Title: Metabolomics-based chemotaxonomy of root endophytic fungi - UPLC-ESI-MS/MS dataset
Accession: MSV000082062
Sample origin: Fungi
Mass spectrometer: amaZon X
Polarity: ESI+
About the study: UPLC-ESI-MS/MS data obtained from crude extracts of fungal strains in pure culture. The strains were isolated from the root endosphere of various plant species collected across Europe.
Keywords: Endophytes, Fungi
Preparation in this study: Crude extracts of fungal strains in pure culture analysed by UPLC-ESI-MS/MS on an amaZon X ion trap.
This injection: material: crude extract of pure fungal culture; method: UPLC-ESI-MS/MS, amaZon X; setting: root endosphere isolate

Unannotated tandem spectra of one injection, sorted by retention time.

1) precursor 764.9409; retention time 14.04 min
strong (>30%): 502.392 485.391 484.400 480.348
medium (5-30%): 727.494 503.351 498.324 481.376 236.092
weak (<5%): 728.596 649.449 648.444 601.511 599.357 504.360 500.448 499.332 486.406 482.413 440.434 397.385 237.130

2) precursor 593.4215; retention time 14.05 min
strong (>30%): 575.377 574.478
medium (5-30%): 576.352 557.544 556.516
weak (<5%): 576.558 575.991 573.345 355.039 280.213 259.229

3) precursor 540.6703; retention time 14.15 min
strong (>30%): 311.290 284.273 283.232 256.279
medium (5-30%): 532.386 523.195 522.297 521.378 496.148 495.129 439.323 411.146 327.150 312.258 309.247 285.266 278.243 257.127 255.115 247.165
weak (<5%): 454.992 276.287

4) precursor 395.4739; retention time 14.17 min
strong (>30%): 378.312 377.301 376.354 311.196 307.202 269.144
medium (5-30%): 380.222 349.201 335.197 321.321 312.192 297.257 293.205 270.204 255.128 253.179 251.110 227.100 185.134 163.212 159.044 133.993

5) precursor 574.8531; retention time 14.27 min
strong (>30%): 557.482 556.498 538.508
medium (5-30%): 558.461 539.516 527.537 526.556 447.293 394.278 376.323 280.267 277.242 276.286 259.262
weak (<5%): 545.412 540.442 511.473 510.547 336.312 294.285 281.233 260.239

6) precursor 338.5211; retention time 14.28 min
strong (>30%): 267.146 134.100
medium (5-30%): 321.348 320.241 308.678 303.200 268.182 266.140 256.280 252.034 210.939 135.106 106.058
weak (<5%): 319.235 302.934 296.272 283.153 282.272 212.084 211.083 151.179 115.126

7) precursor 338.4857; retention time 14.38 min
strong (>30%): 321.326 267.186 266.118 134.104
medium (5-30%): 320.233 303.305 282.178 280.182 265.209 256.185 252.202 226.903 226.081 224.979 211.025 170.121 156.072 149.083 135.059 123.062 120.081 106.123

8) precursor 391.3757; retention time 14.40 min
strong (>30%): 279.018 148.988
medium (5-30%): 167.014 149.993 113.048
weak (<5%): 380.252 372.988 315.209 292.054 281.007 280.052 279.713 260.784 260.176 259.851 223.116 168.066

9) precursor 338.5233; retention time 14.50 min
strong (>30%): 321.271 303.281
medium (5-30%): 322.285 304.310 268.198 265.226 240.178 233.131 226.173 223.217 205.120 163.135 149.102 137.156 135.087 121.055 111.138
weak (<5%): 254.183 219.123 177.088 125.079 123.120

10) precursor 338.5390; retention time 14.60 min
strong (>30%): 321.286 303.269
medium (5-30%): 322.297 304.251 268.197 247.204 233.215 226.184 177.171 163.137 149.164 135.120 123.077 121.130 111.127
weak (<5%): 254.246 240.124 219.196 212.202 191.186 151.094 109.115

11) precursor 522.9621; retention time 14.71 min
strong (>30%): 298.331 270.264
medium (5-30%): 299.343 296.315 271.292
weak (<5%): 504.303 503.275 471.742 458.366 349.116 327.308 302.147 283.241 270.820 269.212 255.178 239.022

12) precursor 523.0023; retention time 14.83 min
strong (>30%): 298.311 270.266
medium (5-30%): 506.462 505.389 504.454 503.259 487.311 441.105 393.208 363.240 300.306 299.371 271.284 265.241 264.276
weak (<5%): 505.133 437.834 394.137 337.137 285.332 268.105 194.990

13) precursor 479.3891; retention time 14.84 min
strong (>30%): 462.369 461.375 405.258 197.101
medium (5-30%): 477.213 467.768 460.341 446.139 445.379 435.264 427.398 418.339 417.434 368.210 367.098 355.340 349.106 339.192 321.129 280.133 239.103 195.090

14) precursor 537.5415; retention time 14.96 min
strong (>30%): 255.132
medium (5-30%): 491.284 256.118 213.037 197.093
weak (<5%): 520.411 517.976 493.285 492.306 490.258 479.441 298.302 285.160 284.281 239.068 198.154

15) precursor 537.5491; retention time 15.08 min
strong (>30%): 255.099
medium (5-30%): 493.357 256.101 213.173 197.110
weak (<5%): 529.208 509.309 491.314 480.178 469.334 465.241 454.240 391.272 371.804 371.088 368.209 338.209 309.303 298.209 284.215 268.063 266.209

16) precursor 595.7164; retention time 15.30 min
strong (>30%): 313.168
medium (5-30%): 314.176 271.109 255.124
weak (<5%): 315.123 273.132 272.136 256.093 213.056

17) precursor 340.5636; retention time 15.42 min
strong (>30%): 270.211 256.309 242.228 228.192 214.144 200.194 186.178 158.179 130.142 116.109 102.102
medium (5-30%): 322.294 298.283 284.290 271.261 187.178 172.109 144.133 135.071 117.069 111.097 109.046

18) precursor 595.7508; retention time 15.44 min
strong (>30%): 313.133 255.136
medium (5-30%): 314.142 271.045
weak (<5%): 585.772 579.380 578.404 576.429 549.341 525.287 470.272 340.087 320.397 315.243 311.035 273.097 272.028 265.148 256.114 214.053 213.055 197.116

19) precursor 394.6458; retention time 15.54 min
strong (>30%): 323.256 134.079
medium (5-30%): 322.210 135.099
weak (<5%): 338.085 324.249 322.897 308.271 295.368 282.327 282.193 252.252 251.116 136.139 133.055 117.077

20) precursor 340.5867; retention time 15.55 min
strong (>30%): 322.303 321.270 303.272 270.210 213.178 186.240 172.209 135.071 134.053 111.053 107.022
medium (5-30%): 298.301 246.990 215.239 201.146 200.240 191.053 159.083 137.084 133.083 130.115 110.144

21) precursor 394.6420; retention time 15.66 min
strong (>30%): 323.234 134.098
medium (5-30%): 336.219 324.182 322.244 282.226 268.147 135.123
weak (<5%): 337.248 335.302 309.181 308.191 269.090 267.097 252.172 251.112 225.112 211.122 210.110 170.056 133.168 115.040

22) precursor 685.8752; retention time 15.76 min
strong (>30%): 669.335 644.460 621.459 578.334 531.345 515.365 429.316 371.233
medium (5-30%): 670.336 668.335 666.397 654.626 629.308 615.388 597.647 514.710 513.327 489.214 430.178 428.951 409.272 329.303

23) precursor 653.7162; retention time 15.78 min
strong (>30%): 371.207
medium (5-30%): 372.262 329.172 313.161 271.093
weak (<5%): 595.338 373.218 370.246 331.075 330.166 317.217 314.107 271.964 196.084

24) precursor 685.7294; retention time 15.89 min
strong (>30%): 429.236 371.188
medium (5-30%): 515.294 430.183 387.154 372.121 329.193
weak (<5%): 683.314 681.617 649.296 641.321 640.363 613.368 513.346 489.264 431.320 431.142 389.191 388.223 330.197 313.142 213.063

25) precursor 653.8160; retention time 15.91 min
strong (>30%): 371.212
medium (5-30%): 372.194 330.103 329.180 317.174 313.198 271.075
weak (<5%): 635.609 635.213 618.322 617.366 615.449 607.413 593.376 555.303 525.164 466.290 373.238 372.994 318.119 314.102 272.034

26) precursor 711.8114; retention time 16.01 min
strong (>30%): 429.239
medium (5-30%): 430.230 387.207 372.180 371.224 329.137
weak (<5%): 431.263 389.177 388.197 331.212 330.209 313.148

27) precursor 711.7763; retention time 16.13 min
strong (>30%): 429.239 371.206
medium (5-30%): 430.251 387.201 372.177 329.216
weak (<5%): 702.523 691.397 675.210 673.273 664.365 646.318 645.880 645.361 433.264 431.232 427.243 389.206 388.272 330.132 313.290 271.111

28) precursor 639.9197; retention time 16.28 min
strong (>30%): 628.891 622.344 621.329 605.488 603.413 602.209 592.465 571.176 554.187 553.317 553.117 525.281 523.267 467.362 372.072 371.162 359.268 313.134 287.081 271.107 255.107
medium (5-30%): 439.191

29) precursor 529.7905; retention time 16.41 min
strong (>30%): 511.379 497.341 251.064 195.049
medium (5-30%): 512.207 499.325 497.476 486.353 485.307 484.251 483.240 473.362 435.285 397.272 357.141 349.104 335.272 293.045 283.262 273.175 259.114 227.186

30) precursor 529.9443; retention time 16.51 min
strong (>30%): 513.304 512.375 511.359 497.313 496.464 485.245 484.260 483.503 483.251 473.304 359.356 349.152 313.131 259.101 251.047 203.065 195.039
medium (5-30%): 513.566 487.313 417.261 350.222 336.227
